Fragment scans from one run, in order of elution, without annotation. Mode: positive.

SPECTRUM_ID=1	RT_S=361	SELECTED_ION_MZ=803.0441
(184.0698,141)
(219.1786,41)
(503.3258,41)
(619.4707,169)
(619.5080,33)
(743.4603,175)
(744.5533,999)
(745.5309,84)
(745.5646,53)
(751.5682,56)
(766.5268,57)
(773.0234,40)
(782.5687,69)
(803.0428,509)

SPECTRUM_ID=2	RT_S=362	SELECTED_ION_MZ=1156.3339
(568.5080,18)
(621.4845,25)
(692.4941,49)
(693.5077,18)
(719.4651,15)
(725.5558,124)
(726.5609,46)
(728.5325,11)
(745.4758,15)
(751.5703,250)
(752.5715,162)
(754.5966,11)
(767.5451,12)
(778.5317,122)
(779.5419,53)
(804.5566,151)
(805.5402,61)
(805.5693,19)
(806.5691,24)
(828.5443,15)
(855.5853,18)
(1156.3356,999)

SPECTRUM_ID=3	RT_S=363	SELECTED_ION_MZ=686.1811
(207.0313,51)
(223.0628,151)
(266.9988,79)
(281.0523,276)
(297.0821,140)
(341.0172,44)
(355.0704,804)
(371.1019,525)
(373.0803,58)
(429.0892,174)
(447.0984,25)
(669.1619,41)
(686.1836,999)

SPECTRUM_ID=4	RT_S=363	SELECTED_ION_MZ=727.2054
(59.0620,119)
(184.0718,22)
(299.2539,10)
(522.5035,10)
(522.5334,10)
(542.4649,39)
(543.4733,25)
(543.5130,35)
(544.5057,101)
(544.5287,10)
(585.4782,24)
(586.4811,117)
(666.5039,12)
(667.4706,93)
(667.5046,57)
(668.4992,333)
(682.4958,16)
(725.5486,43)
(725.5756,27)
(727.2075,999)

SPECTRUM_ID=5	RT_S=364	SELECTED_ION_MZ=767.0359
(146.9780,99)
(184.0724,751)
(568.5005,209)
(583.4662,370)
(621.4963,77)
(625.5101,176)
(692.5046,131)
(707.4676,601)
(708.4433,128)
(708.4869,82)
(708.5555,206)
(727.5779,199)
(728.5018,111)
(728.5552,84)
(728.5861,148)
(729.5106,107)
(729.5881,861)
(729.6207,105)
(734.5601,84)
(745.4893,136)
(751.5724,999)
(751.6166,104)

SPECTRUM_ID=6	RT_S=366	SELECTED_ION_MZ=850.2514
(207.0316,22)
(221.0842,29)
(223.0632,70)
(266.9988,76)
(281.0509,188)
(297.0824,76)
(341.0179,189)
(355.0702,691)
(371.1016,602)
(389.1123,23)
(415.0364,34)
(429.0891,308)
(445.1205,380)
(463.1285,22)
(503.1075,119)
(519.1391,79)
(577.1260,68)
(593.1565,23)
(815.2144,337)
(850.2504,999)

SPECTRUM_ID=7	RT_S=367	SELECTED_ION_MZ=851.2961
(223.0636,107)
(266.9987,120)
(281.0511,287)
(282.0516,162)
(297.0831,112)
(298.0824,65)
(341.0189,270)
(342.0181,221)
(355.0710,999)
(356.0716,813)
(371.1016,798)
(372.1028,663)
(429.0894,309)
(430.0901,417)
(445.1213,351)
(446.1217,537)
(503.1061,114)
(504.1089,170)
(519.1386,71)
(520.1378,121)
(578.1274,97)
(816.2152,774)

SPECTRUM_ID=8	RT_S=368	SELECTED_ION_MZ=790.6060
(184.0735,182)
(649.5223,35)
(732.5544,999)

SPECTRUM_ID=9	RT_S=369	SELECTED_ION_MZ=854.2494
(283.0500,26)
(343.0165,30)
(355.0699,61)
(356.0707,55)
(357.0679,118)
(358.0697,35)
(359.0697,38)
(371.1013,52)
(372.1014,46)
(373.1010,107)
(374.1027,38)
(375.0967,32)
(431.0886,46)
(432.0892,23)
(433.0857,25)
(446.1208,23)
(447.1207,54)
(448.1225,29)
(449.1200,32)
(806.5752,23)
(819.2162,116)
(854.2495,999)

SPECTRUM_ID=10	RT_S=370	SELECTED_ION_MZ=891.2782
(59.0612,76)
(86.0998,14)
(184.0714,42)
(198.0909,11)
(806.5636,238)
(807.5743,30)
(807.6046,28)
(808.5654,27)
(808.5847,94)
(820.5780,8)
(820.5981,43)
(830.5344,12)
(831.5129,54)
(831.5923,12)
(832.5668,45)
(832.5945,39)
(833.5386,15)
(833.5894,194)
(888.4123,8)
(891.2877,999)

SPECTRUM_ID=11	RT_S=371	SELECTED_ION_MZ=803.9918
(124.9982,50)
(184.0738,876)
(185.0771,114)
(621.4857,45)
(732.5781,50)
(745.4706,160)
(782.5632,466)
(782.5916,310)
(783.5780,999)
(784.5836,433)

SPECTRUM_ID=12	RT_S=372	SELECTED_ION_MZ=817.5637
(184.0730,181)
(758.5697,60)
(759.5736,999)
(806.5711,87)

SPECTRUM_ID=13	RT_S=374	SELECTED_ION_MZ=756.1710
(125.0008,30)
(184.0725,999)

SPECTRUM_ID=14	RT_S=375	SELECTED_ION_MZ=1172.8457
(184.0716,110)
(621.4763,49)
(745.4809,79)
(746.4691,39)
(758.5657,359)
(759.5656,176)
(780.5504,569)
(781.5519,255)
(782.5670,871)
(783.5703,366)
(804.5488,999)
(805.5497,528)
(1172.8383,901)

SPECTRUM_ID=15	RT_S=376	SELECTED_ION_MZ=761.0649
(125.0001,46)
(184.0732,999)
(185.0762,292)
(186.0774,131)

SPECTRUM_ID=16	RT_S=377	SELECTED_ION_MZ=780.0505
(184.0724,503)
(185.0754,64)
(575.5066,60)
(597.4815,141)
(721.4748,269)
(758.5707,662)
(759.5735,999)
(760.5770,445)
(780.0421,67)

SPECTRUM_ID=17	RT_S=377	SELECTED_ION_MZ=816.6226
(184.0730,120)
(758.5689,999)
(816.6185,237)

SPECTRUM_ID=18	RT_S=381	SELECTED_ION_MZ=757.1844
(124.9981,60)
(184.0736,999)
(185.0760,84)
(575.5096,49)
(696.4539,31)

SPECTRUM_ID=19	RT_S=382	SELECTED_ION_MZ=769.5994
(184.0730,96)
(579.5350,111)
(580.5385,999)
(721.4764,38)
(752.5534,98)
(758.5709,323)

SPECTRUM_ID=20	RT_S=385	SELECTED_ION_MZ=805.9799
(184.0728,843)
(185.0766,69)
(621.4984,34)
(622.4940,123)
(623.4919,73)
(623.5226,36)
(647.5026,42)
(722.4667,34)
(746.4802,79)
(747.4936,168)
(747.5726,311)
(758.5657,33)
(759.5560,45)
(771.5090,33)
(780.5506,170)
(781.5727,58)
(784.5858,811)
(785.5902,999)
(786.5927,247)

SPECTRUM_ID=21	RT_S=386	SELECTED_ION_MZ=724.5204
(335.2550,76)
(337.2768,161)
(339.3085,12)
(363.2904,13)
(388.2642,70)
(390.2819,44)
(460.2887,22)
(575.4968,17)
(583.5067,316)
(706.5209,16)
(724.5273,999)

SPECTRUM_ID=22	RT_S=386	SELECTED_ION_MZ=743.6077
(184.0729,288)
(601.5173,24)
(602.5227,373)
(725.5983,15)
(743.6003,999)

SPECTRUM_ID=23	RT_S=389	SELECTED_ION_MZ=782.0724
(184.0730,999)
(598.4879,41)
(722.4812,35)
(758.5596,37)
(780.0767,48)

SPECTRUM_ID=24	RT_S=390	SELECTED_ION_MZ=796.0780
(184.0728,502)
(623.4966,105)
(624.5049,87)
(747.4917,139)
(748.4952,114)
(784.5856,999)
(785.5879,943)
(796.0757,238)

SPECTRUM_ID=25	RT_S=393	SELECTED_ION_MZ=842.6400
(184.0734,101)
(784.5862,999)
(842.6393,209)

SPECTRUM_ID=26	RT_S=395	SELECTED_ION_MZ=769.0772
(124.9995,39)
(184.0722,999)
(185.0744,170)
(186.0768,68)
(627.5275,69)
(731.6021,128)
(753.5851,218)
(769.0731,92)

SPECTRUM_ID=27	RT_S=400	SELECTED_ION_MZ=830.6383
(184.0725,140)
(647.4987,52)
(771.4888,64)
(772.5866,999)
(830.6438,343)

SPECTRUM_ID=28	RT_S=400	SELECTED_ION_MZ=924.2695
(221.0845,21)
(223.0631,38)
(266.9991,45)
(281.0515,109)
(297.0824,39)
(341.0190,145)
(355.0708,422)
(371.1021,450)
(415.0387,22)
(429.0896,385)
(445.1213,293)
(503.1081,69)
(519.1395,66)
(577.1242,18)
(651.1469,25)
(873.2040,14)
(889.2345,264)
(924.2715,999)

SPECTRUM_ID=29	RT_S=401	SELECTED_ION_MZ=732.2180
(125.0012,43)
(184.0728,999)
(185.0760,88)
(591.5231,41)

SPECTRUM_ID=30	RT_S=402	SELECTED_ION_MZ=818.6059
(184.0728,202)
(760.5859,626)
(818.6082,999)

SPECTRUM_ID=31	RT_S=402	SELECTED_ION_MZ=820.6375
(184.0731,446)
(185.0762,77)
(761.5846,143)
(762.5901,999)

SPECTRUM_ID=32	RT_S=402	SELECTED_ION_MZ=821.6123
(184.0735,122)
(185.0767,24)
(186.0785,10)
(579.5388,11)
(638.5142,11)
(734.5682,32)
(734.6073,6)
(762.5626,12)
(762.5981,30)
(763.5952,156)
(810.5999,7)
(818.9662,6)
(821.6210,999)

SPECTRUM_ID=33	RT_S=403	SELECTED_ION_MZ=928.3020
(267.0022,131)
(283.0529,123)
(341.0149,157)
(343.0197,186)
(355.0672,435)
(356.0688,477)
(357.0683,492)
(358.0706,270)
(359.0786,124)
(371.1031,317)
(372.1031,406)
(373.0988,736)
(375.0978,162)
(429.0820,212)
(430.0835,210)
(431.0863,556)
(432.0898,202)
(433.0841,167)
(446.1232,146)
(447.1219,362)
(448.1233,176)
(893.2365,999)

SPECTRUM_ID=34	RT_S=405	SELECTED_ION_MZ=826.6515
(184.0726,175)
(766.5881,40)
(768.5927,999)

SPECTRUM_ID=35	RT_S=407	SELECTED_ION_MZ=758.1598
(184.0731,999)

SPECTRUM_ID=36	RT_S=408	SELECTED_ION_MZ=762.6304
(124.9994,54)
(184.0725,999)
(185.0755,564)
(186.0771,299)
(760.1589,126)

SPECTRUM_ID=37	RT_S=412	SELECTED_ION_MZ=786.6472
(86.0979,39)
(125.0005,94)
(184.0737,999)
(184.8566,43)
(184.9633,60)
(185.1687,42)
(524.3718,57)
(603.5369,32)
(784.0952,216)

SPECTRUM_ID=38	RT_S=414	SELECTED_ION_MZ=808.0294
(184.0728,593)
(185.0803,35)
(625.5105,245)
(749.4769,63)
(749.5132,285)
(786.5994,651)
(787.6062,999)
(788.6057,379)

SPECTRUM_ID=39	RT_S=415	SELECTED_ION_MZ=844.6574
(184.0725,107)
(786.6005,999)
(844.6486,261)

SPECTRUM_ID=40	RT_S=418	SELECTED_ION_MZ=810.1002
(184.0727,999)
(750.5135,33)
(786.6008,31)
(808.5855,38)

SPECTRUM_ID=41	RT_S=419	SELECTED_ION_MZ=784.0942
(184.0726,999)
(185.0765,69)

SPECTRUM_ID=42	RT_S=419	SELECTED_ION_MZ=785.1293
(125.0001,32)
(184.0727,999)
(185.0748,82)
(604.5420,32)
(760.5834,90)
(761.5873,31)
(761.6159,39)
(782.5612,101)
(783.5829,89)

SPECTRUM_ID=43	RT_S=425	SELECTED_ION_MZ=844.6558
(184.0729,105)
(786.6005,999)
(844.6454,335)

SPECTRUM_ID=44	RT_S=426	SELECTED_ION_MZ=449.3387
(59.0619,999)

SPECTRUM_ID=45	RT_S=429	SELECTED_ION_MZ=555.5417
(253.2721,36)
(264.2690,129)
(265.2718,283)
(266.2762,197)
(267.2770,73)
(283.2851,42)
(519.5140,73)
(535.5375,76)
(537.5331,999)
(555.5460,177)

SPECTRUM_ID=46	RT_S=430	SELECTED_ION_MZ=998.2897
(221.0843,15)
(223.0632,19)
(266.9986,26)
(281.0517,87)
(297.0822,20)
(341.0190,85)
(355.0708,253)
(371.1020,306)
(415.0377,16)
(429.0895,224)
(445.1207,207)
(503.1092,122)
(519.1392,44)
(593.1561,11)
(725.1665,12)
(741.1976,12)
(947.2206,14)
(963.2546,199)
(998.2908,999)

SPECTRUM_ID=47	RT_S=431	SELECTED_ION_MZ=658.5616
(203.1803,56)
(269.2281,103)
(287.2386,128)
(337.2750,999)
(339.2924,80)
(361.2758,171)
(623.5024,394)
(641.5129,605)

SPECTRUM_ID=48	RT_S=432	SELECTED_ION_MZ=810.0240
(184.0739,999)
(185.0757,38)
(626.5268,63)
(651.5345,35)
(750.5164,32)
(750.5680,83)
(775.5200,38)
(784.5928,44)
(785.6598,48)
(807.6382,127)

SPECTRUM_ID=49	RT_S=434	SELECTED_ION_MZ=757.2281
(184.0720,999)
(616.5533,88)
(707.5517,189)

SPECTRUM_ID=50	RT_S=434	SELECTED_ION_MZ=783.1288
(146.9810,37)
(184.0734,362)
(598.5602,149)
(599.5596,243)
(600.5621,66)
(601.5070,34)
(637.5714,44)
(641.5462,68)
(642.5687,37)
(722.5449,246)
(723.5505,418)
(724.5533,108)
(725.5116,102)
(780.5515,37)
(781.6174,999)

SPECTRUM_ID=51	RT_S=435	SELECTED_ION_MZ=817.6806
(184.0728,238)
(465.3415,43)
(634.5273,14)
(758.5179,88)
(759.5743,26)
(759.6337,294)
(799.6571,20)
(799.6999,12)
(817.6787,999)

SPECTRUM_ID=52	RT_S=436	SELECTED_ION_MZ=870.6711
(184.0726,112)
(812.6171,999)

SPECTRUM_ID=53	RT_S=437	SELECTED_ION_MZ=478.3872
(88.0760,31)
(88.1121,999)
(337.2787,109)
(478.3897,951)

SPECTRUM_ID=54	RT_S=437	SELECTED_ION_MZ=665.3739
(159.0797,40)
(215.1395,76)
(271.2059,103)
(279.1094,86)
(297.1271,55)
(335.1787,125)
(353.1998,34)
(361.1017,38)
(417.1526,40)
(511.2015,71)
(549.2443,57)
(549.2760,32)
(567.2562,364)
(605.3188,772)
(623.3239,999)
(630.5470,47)
(648.5517,67)
(665.3771,326)

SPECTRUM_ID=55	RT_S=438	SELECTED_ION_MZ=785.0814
(184.0730,999)
(767.6446,47)

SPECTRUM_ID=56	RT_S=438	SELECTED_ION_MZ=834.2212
(184.0721,36)
(207.0339,11)
(223.0618,38)
(266.9976,30)
(281.0512,67)
(297.0823,27)
(341.0178,63)
(355.0697,272)
(371.1008,289)
(429.0884,95)
(445.1212,118)
(447.0975,19)
(503.1056,10)
(650.5850,25)
(651.5266,13)
(651.5752,25)
(774.5758,33)
(775.5226,9)
(775.5542,16)
(775.5911,23)
(834.2200,999)

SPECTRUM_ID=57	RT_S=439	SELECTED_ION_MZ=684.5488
(131.0871,37)
(135.1124,38)
(187.1524,70)
(201.1591,53)
(213.1720,35)
(271.2192,35)
(313.2578,107)
(337.2703,277)
(363.2985,31)
(365.3055,31)
(387.2877,186)
(649.5176,999)
(649.6354,55)
(667.5298,996)
(682.2938,56)

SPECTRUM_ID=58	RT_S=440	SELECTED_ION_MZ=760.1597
(184.0733,999)
(185.0764,55)

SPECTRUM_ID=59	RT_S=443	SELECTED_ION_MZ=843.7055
(184.0731,154)
(785.6533,999)

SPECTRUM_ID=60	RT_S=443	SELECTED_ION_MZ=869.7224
(184.0726,116)
(811.6644,999)
(869.7098,226)

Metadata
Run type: pooled QC
Method: positive mode
Project: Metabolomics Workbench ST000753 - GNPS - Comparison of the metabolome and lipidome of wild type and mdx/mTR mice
